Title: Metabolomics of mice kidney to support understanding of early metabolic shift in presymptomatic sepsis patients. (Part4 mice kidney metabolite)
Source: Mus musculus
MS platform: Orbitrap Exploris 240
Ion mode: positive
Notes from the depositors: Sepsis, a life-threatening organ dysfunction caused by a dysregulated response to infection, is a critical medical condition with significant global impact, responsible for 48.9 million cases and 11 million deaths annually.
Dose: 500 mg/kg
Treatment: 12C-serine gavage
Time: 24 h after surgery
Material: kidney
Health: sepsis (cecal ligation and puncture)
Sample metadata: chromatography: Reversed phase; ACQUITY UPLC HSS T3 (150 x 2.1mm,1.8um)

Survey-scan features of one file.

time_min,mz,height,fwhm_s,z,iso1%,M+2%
7.11,824.962,1.5e6,3,2,81,-
7.11,768.970,1.1e6,3,-,-,-
7.11,511.328,1.0e6,3,-,-,-
7.11,819.963,8.6e5,3,-,-,-
7.11,670.380,8.3e5,3,-,-,-
7.11,812.942,7.8e5,3,2,93,-
7.11,770.700,7.4e5,3,-,-,-
7.11,708.934,7.3e5,2,2,96,-
7.11,837.724,7.0e5,3,-,-,-
7.11,837.474,6.5e5,3,2,103,-
7.11,768.878,6.1e5,3,-,-,-
7.11,88.021,5.8e5,3,-,-,-
7.11,784.688,5.3e5,5,2,144,-
7.11,656.374,4.8e5,5,-,-,-
7.11,847.568,4.6e5,3,-,-,-
7.11,227.175,4.5e5,5,-,-,-
7.11,870.066,4.1e5,4,-,-,-
7.11,771.152,4.0e5,3,-,-,-
7.11,819.713,3.9e5,3,-,-,-
7.11,820.467,3.9e5,3,-,-,-
7.11,760.000,3.8e5,5,-,-,-
7.11,771.945,3.8e5,5,-,-,-
7.11,655.972,3.6e5,3,-,-,-
7.11,939.629,3.5e5,3,-,-,-
7.11,667.032,2.8e5,3,3,123,-
7.12,784.938,8.0e5,3,2,51,-
7.12,228.232,8.0e5,3,-,-,-
7.12,698.908,7.6e5,4,2,106,-
7.12,748.384,6.6e5,4,3,69,-
7.12,670.581,6.4e5,3,-,-,-
7.12,838.106,6.0e5,3,3,143,-
7.12,752.929,5.3e5,3,-,-,-
7.12,628.833,5.3e5,3,-,-,-
7.12,544.317,4.7e5,4,-,-,-
7.12,629.584,4.2e5,3,-,-,-
7.12,775.416,3.7e5,3,-,-,-
7.13,539.378,1.1e6,4,-,-,-
7.13,297.158,9.0e5,5,-,-,-
7.13,533.341,8.1e5,3,2,58,-
7.13,752.678,7.3e5,3,-,-,-
7.13,551.381,5.6e5,3,-,-,-
7.13,673.384,4.9e5,3,-,-,-
7.13,724.099,4.8e5,3,-,-,-
7.13,894.692,4.7e5,3,-,-,-
7.13,199.180,3.1e5,7,-,-,-
7.13,685.132,3.0e5,3,-,-,-
7.13,617.323,2.9e5,5,-,-,-
7.13,753.180,2.7e5,4,-,-,-
7.14,821.208,1.6e6,3,2,150,-
7.14,745.577,6.9e5,3,3,128,-
7.14,806.952,6.3e5,3,-,-,-
7.14,335.134,4.4e5,3,-,-,-
7.14,429.308,3.6e5,6,-,-,-
7.14,767.412,3.4e5,5,-,-,-
7.14,745.403,3.2e5,5,3,188,-
7.14,798.455,2.6e5,6,-,-,-
7.15,807.454,1.1e6,3,-,-,-
7.15,229.227,9.8e5,2,-,-,-
7.15,807.203,9.3e5,3,2,66,-
7.15,555.354,8.9e5,3,2,48,-
7.15,648.043,4.7e5,3,3,101,-
7.15,301.162,3.8e5,3,-,-,-
7.15,366.176,3.7e5,3,-,-,-
7.15,229.143,3.6e5,3,-,-,-
7.15,373.090,3.6e5,3,-,-,-
7.15,815.704,3.6e5,3,-,-,-
7.15,860.335,2.9e5,3,-,-,-
7.15,844.458,2.4e5,3,-,-,-
7.16,374.229,1.0e6,3,-,-,-
7.16,750.517,1.0e6,3,-,-,-
7.16,750.295,7.8e5,3,-,-,-
7.16,577.368,7.8e5,3,2,47,-
7.16,675.567,7.7e5,3,-,-,-
7.16,396.211,7.2e5,2,-,-,-
7.16,750.406,7.1e5,3,-,-,-
7.16,819.266,6.8e5,3,-,-,-
7.16,764.745,6.7e5,3,-,-,-
7.16,688.471,6.3e5,3,-,-,-
7.16,688.271,5.3e5,2,-,-,-
7.16,750.629,5.2e5,3,-,-,-
7.16,819.066,5.2e5,3,-,-,-
7.16,675.367,5.2e5,3,-,-,-
7.16,675.768,5.1e5,2,-,-,-
7.16,756.878,4.9e5,3,-,-,-
7.16,675.667,4.8e5,3,-,-,-
7.16,688.573,4.7e5,3,-,-,-
7.16,757.129,4.7e5,3,-,-,-
7.16,764.631,4.6e5,3,-,-,-
7.16,844.079,4.3e5,2,-,-,-
7.16,764.521,4.0e5,3,3,140,-
7.16,765.786,3.7e5,3,-,-,-
7.16,691.092,3.4e5,3,-,-,-
7.16,917.946,3.2e5,3,-,-,-
7.16,860.208,3.1e5,6,-,-,-
7.16,241.141,2.7e5,3,-,-,-
7.17,614.838,1.0e6,3,-,-,-
7.17,865.473,7.2e5,3,3,103,-
7.17,688.372,6.6e5,3,-,-,-
7.17,830.456,6.4e5,5,-,-,-
7.17,675.467,5.6e5,3,-,-,-
7.17,658.976,4.5e5,3,-,-,-
7.17,321.131,4.4e5,3,-,-,-
7.17,823.468,3.9e5,3,2,59,-
7.17,107.085,3.9e5,6,-,-,-
7.17,169.122,3.6e5,4,-,-,-
7.17,514.360,3.5e5,3,-,-,-
7.17,755.051,2.9e5,3,-,-,-
7.17,163.075,2.4e5,3,-,-,-
7.18,378.239,1.3e6,3,-,-,-
7.18,688.888,5.7e5,3,-,-,-
7.18,599.381,5.4e5,3,2,64,-
7.18,400.221,4.8e5,3,-,-,-
7.18,830.357,3.7e5,5,-,-,-
7.18,795.052,3.7e5,3,-,-,-
7.18,830.156,3.3e5,3,-,-,-
7.18,680.384,3.2e5,5,-,-,-
7.18,684.914,2.7e5,3,-,-,-
7.18,884.490,2.5e5,3,-,-,-
7.20,840.227,1.4e6,4,2,65,-
7.20,672.383,1.1e6,4,-,-,-
7.20,843.222,9.5e5,3,-,-,-
7.20,842.971,9.2e5,3,-,-,-
7.20,672.785,8.6e5,3,-,-,-
7.20,366.237,8.2e5,3,-,-,-
7.20,842.721,5.1e5,3,-,-,-
7.20,437.274,3.5e5,5,-,-,-
7.20,711.088,3.1e5,3,-,-,-
7.20,761.029,3.1e5,3,-,-,-
7.20,680.133,2.7e5,3,2,94,-
7.21,840.479,1.7e6,3,1,29,-
7.21,672.584,1.4e6,3,-,-,-
7.21,415.292,8.7e5,3,-,-,-
7.21,839.977,8.4e5,4,1,67,-
7.21,686.391,7.1e5,2,-,-,-
7.21,672.183,6.9e5,4,-,-,-
7.21,672.985,5.3e5,4,-,-,-
7.21,330.239,4.3e5,4,-,-,-
7.21,560.487,4.0e5,3,-,-,-
7.21,687.193,3.6e5,3,-,-,-
7.21,352.221,3.0e5,3,-,-,-
7.21,207.159,2.5e5,7,-,-,-
7.22,756.629,1.3e6,3,-,-,-
7.22,857.986,1.1e6,4,2,67,-
7.22,686.792,1.1e6,3,-,-,-
7.22,858.237,1.0e6,4,-,-,-
7.22,756.429,1.0e6,3,1,36,-
7.22,756.830,8.5e5,3,-,-,-
7.22,686.591,7.7e5,4,-,-,-
7.22,686.992,7.7e5,3,-,-,-
7.22,619.343,6.7e5,3,2,80,-
7.22,857.733,5.5e5,4,1,66,-
7.22,630.525,5.0e5,3,-,-,-
7.22,756.229,4.7e5,3,-,-,-
7.22,273.167,3.7e5,5,-,-,-
7.22,572.326,3.7e5,3,3,59,-
7.22,439.253,3.0e5,3,-,-,-
7.22,117.091,2.9e5,6,-,-,-
7.22,338.205,2.7e5,3,-,-,-
7.23,897.994,8.5e5,3,2,112,-
7.23,599.333,6.8e5,3,-,-,-
7.23,562.571,5.9e5,3,-,-,-
7.23,759.702,5.9e5,3,2,59,-
7.23,759.952,5.7e5,3,-,-,-
7.23,562.321,5.7e5,3,2,71,-
7.23,331.142,5.4e5,5,-,-,-
7.23,498.816,5.2e5,3,-,-,-
7.23,809.110,5.0e5,3,-,-,-
7.23,825.212,4.3e5,3,-,-,-
7.23,825.461,4.2e5,3,-,-,-
7.23,463.292,3.0e5,5,-,-,-
7.23,809.914,2.8e5,3,-,-,-
7.23,809.280,2.6e5,4,-,-,-
7.24,177.112,1.2e6,3,-,-,-
7.24,103.039,1.0e6,3,-,-,-
7.24,199.094,1.0e6,3,-,-,-
7.24,777.687,4.8e5,3,2,63,-
7.24,121.049,4.8e5,3,-,-,-
7.24,832.491,4.4e5,3,-,-,-
7.24,777.942,4.0e5,3,-,-,-
7.24,101.060,3.1e5,13,-,-,-
7.24,741.697,3.0e5,3,-,-,-
7.24,633.342,2.6e5,3,-,-,-
7.25,354.179,1.6e6,3,-,-,-
7.25,621.847,1.3e6,3,-,-,-
7.25,155.047,1.3e6,3,-,-,-
7.25,356.254,5.9e5,3,-,-,-
7.25,366.181,5.8e5,3,-,-,-
7.25,127.015,5.3e5,3,-,-,-
7.25,741.983,3.5e5,3,-,-,-
7.25,741.840,3.3e5,5,-,-,-
7.25,861.237,2.9e5,4,-,-,-
7.26,689.391,8.7e5,8,-,-,-
7.26,732.422,6.9e5,3,3,126,-
7.26,861.490,6.6e5,3,2,81,-
7.26,392.255,5.7e5,3,-,-,-
7.26,861.741,5.7e5,3,-,-,-
7.26,689.595,4.6e5,3,-,-,-
7.26,689.795,4.2e5,3,-,-,-
7.26,863.472,3.0e5,6,-,-,-
7.27,88.021,9.7e5,3,-,-,-
7.27,843.730,9.7e5,3,2,64,-
7.27,179.107,7.9e5,5,-,-,-
7.27,675.187,7.8e5,3,-,-,-
7.27,675.387,7.6e5,3,-,-,-
7.27,675.587,6.0e5,3,-,-,-
7.27,843.480,5.7e5,3,2,153,-
7.27,181.071,5.6e5,3,-,-,-
7.27,163.060,5.6e5,3,-,-,-
7.27,604.005,5.4e5,3,-,-,-
7.27,93.070,4.8e5,3,-,-,-
7.27,863.216,4.5e5,3,-,-,-
7.27,189.037,4.0e5,3,-,-,-
7.27,689.194,3.8e5,3,-,-,-
7.27,674.985,3.8e5,3,-,-,-
7.27,193.122,2.6e5,5,-,-,-
7.27,462.226,2.6e5,4,-,-,-
7.28,231.207,2.0e6,3,-,-,-
7.28,211.094,1.9e6,3,-,-,-
7.28,151.112,7.3e5,3,-,-,-
7.28,203.128,6.6e5,3,-,-,-
7.28,189.112,6.5e5,3,-,-,-
7.28,133.101,6.0e5,3,-,-,-
7.28,171.102,5.9e5,3,-,-,-
7.28,223.130,5.5e5,3,-,-,-
7.28,123.117,4.5e5,9,-,-,-
7.28,265.036,4.4e5,3,-,-,-
7.28,202.144,4.2e5,3,-,-,-
7.28,747.178,3.9e5,3,-,-,-
7.28,747.431,3.8e5,3,-,-,-
7.28,183.102,3.8e5,7,-,-,-
7.29,225.043,1.0e6,3,-,-,-
7.29,776.253,5.6e5,3,-,-,-
7.29,685.089,5.3e5,3,-,-,-
7.29,776.201,5.2e5,6,-,-,-
7.29,684.942,5.2e5,3,-,-,-
7.29,714.918,4.6e5,3,2,107,-
7.29,776.148,3.9e5,4,-,-,-
7.29,819.323,3.9e5,9,-,-,-
7.29,842.053,3.3e5,4,-,-,-
7.31,819.267,5.1e5,5,-,-,-
7.31,776.306,4.6e5,4,-,-,-
7.31,776.411,4.4e5,4,-,-,-
7.31,684.800,4.2e5,3,-,-,-
7.31,195.138,4.1e5,9,-,-,-
7.31,819.212,3.8e5,3,-,-,-
7.31,204.105,3.6e5,3,-,-,-
7.32,101.096,1.7e6,3,-,-,-
7.32,452.241,4.8e5,3,-,-,-
7.32,867.459,3.1e5,6,-,-,-
7.32,780.461,2.9e5,4,-,-,-
7.33,172.133,1.7e6,3,-,-,-
7.33,443.323,9.1e5,3,-,-,-
7.33,155.107,8.3e5,5,-,-,-
7.33,185.115,7.1e5,3,-,-,-
7.33,195.099,5.5e5,5,-,-,-
7.33,83.085,5.5e5,4,-,-,-
7.33,173.117,3.9e5,5,-,-,-
7.33,109.101,3.6e5,10,-,-,-
7.34,358.270,1.6e6,5,1,19,-
7.34,764.429,3.0e5,3,-,-,-
7.35,129.091,7.9e5,3,-,-,-
7.36,198.149,1.2e6,3,-,-,-
7.36,380.252,6.6e5,5,-,-,-
7.37,544.317,1.3e6,3,-,-,-
7.37,566.299,5.9e5,3,-,-,-
7.37,186.149,4.3e5,5,-,-,-
7.38,89.071,1.2e6,3,-,-,-
7.38,177.127,7.3e5,4,-,-,-
7.38,854.146,6.9e5,3,-,-,-
7.38,854.487,5.0e5,3,-,-,-
7.38,227.212,4.5e5,3,-,-,-
7.38,797.362,2.9e5,4,-,-,-
7.40,222.146,1.3e6,3,-,-,-
7.40,207.159,1.2e6,3,-,-,-
7.40,183.138,1.1e6,3,-,-,-
7.40,201.148,5.8e5,3,-,-,-
7.40,165.127,5.4e5,3,-,-,-
7.40,85.065,4.8e5,3,-,-,-
7.41,265.070,1.8e6,3,-,-,-
7.41,289.212,1.2e6,3,-,-,-
7.41,95.085,9.3e5,3,-,-,-
7.41,225.043,7.5e5,4,-,-,-
7.42,849.256,3.8e5,5,-,-,-
7.42,169.122,2.6e5,3,-,-,-
7.43,350.181,1.9e6,3,-,-,-
7.43,355.137,1.2e6,3,-,-,-
7.44,812.458,7.3e5,3,-,-,-
7.44,784.155,3.0e5,5,-,-,-
7.45,372.286,8.8e5,3,-,-,-
7.46,772.017,4.6e5,4,-,-,-
7.47,309.227,1.7e6,5,1,18,-
7.50,771.038,1.6e6,3,-,-,-
7.50,770.836,1.5e6,3,-,-,-
7.50,642.698,1.4e6,3,-,-,-
7.50,642.531,1.1e6,3,-,-,-
7.50,771.238,9.7e5,4,-,-,-
7.50,167.107,4.4e5,11,-,-,-
7.51,703.885,9.9e5,3,-,-,-
7.51,703.636,9.0e5,3,-,-,-
7.53,293.196,4.1e5,3,-,-,-
7.55,212.164,1.4e6,5,-,-,-
7.57,236.072,1.5e6,3,-,-,-
7.57,158.027,1.5e6,3,-,-,-
7.57,197.152,6.0e5,3,-,-,-
7.57,151.112,4.2e5,3,-,-,-
7.59,268.188,9.6e5,3,-,-,-
7.60,347.170,1.2e6,3,-,-,-
7.60,779.314,2.8e5,5,-,-,-
7.61,799.048,1.9e6,3,-,-,-
7.61,878.653,1.8e6,3,-,-,-
7.61,799.140,1.7e6,3,-,-,-
7.61,878.551,1.1e6,3,2,82,-
7.61,732.461,1.0e6,3,-,-,-
7.61,207.138,8.7e5,3,-,-,-
7.61,703.415,6.7e5,3,-,-,-
7.62,203.128,1.5e6,3,-,-,-
7.62,225.110,6.5e5,4,-,-,-
7.62,238.179,4.6e5,5,-,-,-
7.62,803.857,3.3e5,3,-,-,-
7.63,181.122,8.4e5,3,-,-,-
7.63,461.291,6.3e5,3,-,-,-
7.63,331.248,2.9e5,11,-,-,-
7.64,527.331,7.6e5,3,-,-,-
7.64,505.317,7.3e5,3,-,-,-
7.65,820.054,1.2e6,3,-,-,-
7.65,381.254,1.1e6,3,-,-,-
7.65,683.546,1.1e6,3,-,-,-
7.65,271.191,2.4e5,3,-,-,-
7.66,205.143,1.3e6,3,-,-,-
7.66,820.254,1.2e6,3,-,-,-
7.66,819.851,1.0e6,3,-,-,-
7.66,683.378,8.7e5,3,3,127,-
7.66,241.141,7.4e5,3,-,-,-
7.66,683.879,6.3e5,3,-,-,-
7.66,223.133,6.3e5,2,-,-,-
7.66,186.149,6.1e5,3,-,-,-
7.66,201.148,4.2e5,5,-,-,-
7.66,187.133,3.9e5,3,-,-,-
7.67,257.222,1.1e6,3,-,-,-
7.67,337.116,8.2e5,3,-,-,-
7.67,315.134,6.5e5,3,-,-,-
7.67,849.011,3.1e5,7,-,-,-
7.67,169.122,2.7e5,5,-,-,-
7.69,384.296,1.1e6,4,-,-,-
7.69,367.269,9.3e5,4,-,-,-
7.69,163.075,6.9e5,5,-,-,-
7.69,708.088,5.6e5,3,-,-,-
7.69,170.118,2.5e5,7,-,-,-
7.70,381.298,2.9e5,7,-,-,-
7.70,682.290,2.7e5,4,-,-,-
7.71,259.238,1.6e6,3,-,-,-
7.71,226.951,3.0e5,70,-,-,-
7.71,279.102,2.8e5,7,-,-,-
7.71,353.266,2.4e5,4,-,-,-
7.72,217.122,1.4e6,3,-,-,-
7.73,299.062,1.5e6,3,-,-,-
7.73,339.054,9.1e5,6,-,-,-
7.74,378.212,1.2e6,3,-,-,-
7.74,495.224,9.9e5,3,-,-,-
7.75,810.779,1.5e6,4,-,-,-
7.75,790.955,8.7e5,5,-,-,-
7.75,810.963,8.7e5,3,-,-,-
7.75,791.135,6.9e5,4,-,-,-
7.75,812.598,5.9e5,3,-,-,-
7.75,743.133,5.6e5,3,-,-,-
7.75,790.864,5.0e5,3,-,-,-
7.75,235.133,4.2e5,7,-,-,-
7.75,199.180,3.9e5,3,-,-,-
7.75,812.239,3.7e5,6,-,-,-
7.76,810.689,1.9e6,3,-,-,-
7.76,266.152,1.9e6,4,-,-,-
7.76,891.357,1.8e6,3,-,-,-
7.76,810.599,1.7e6,4,-,-,-
7.76,891.658,1.6e6,3,-,-,-
7.76,298.178,1.6e6,3,-,-,-
7.76,891.259,1.3e6,4,2,114,-
7.76,243.195,1.2e6,3,-,-,-
7.76,177.055,1.2e6,3,-,-,-
7.76,242.211,9.7e5,3,-,-,-
7.76,810.872,9.1e5,3,-,-,-
7.76,227.212,6.2e5,3,-,-,-
7.76,95.085,5.8e5,5,-,-,-
7.76,249.148,5.3e5,7,-,-,-
7.76,891.860,5.2e5,5,-,-,-
7.76,203.086,4.6e5,11,-,-,-
7.76,83.085,4.2e5,7,-,-,-
7.77,109.101,1.7e6,3,-,-,-
7.77,743.217,5.0e5,3,-,-,-
7.77,304.894,4.7e5,78,-,-,-
7.77,127.112,4.5e5,3,-,-,-
7.78,255.158,4.4e5,7,-,-,-
7.78,617.356,4.3e5,3,-,-,-
7.81,346.223,7.6e5,3,-,-,-
7.81,195.138,4.2e5,5,-,-,-
7.82,175.112,6.8e5,3,-,-,-
7.82,191.164,6.5e5,3,-,-,-
7.83,448.218,2.0e6,3,-,-,-
7.83,225.043,1.2e6,3,-,-,-
7.83,264.055,9.9e5,3,-,-,-
7.83,237.079,7.9e5,3,-,-,-
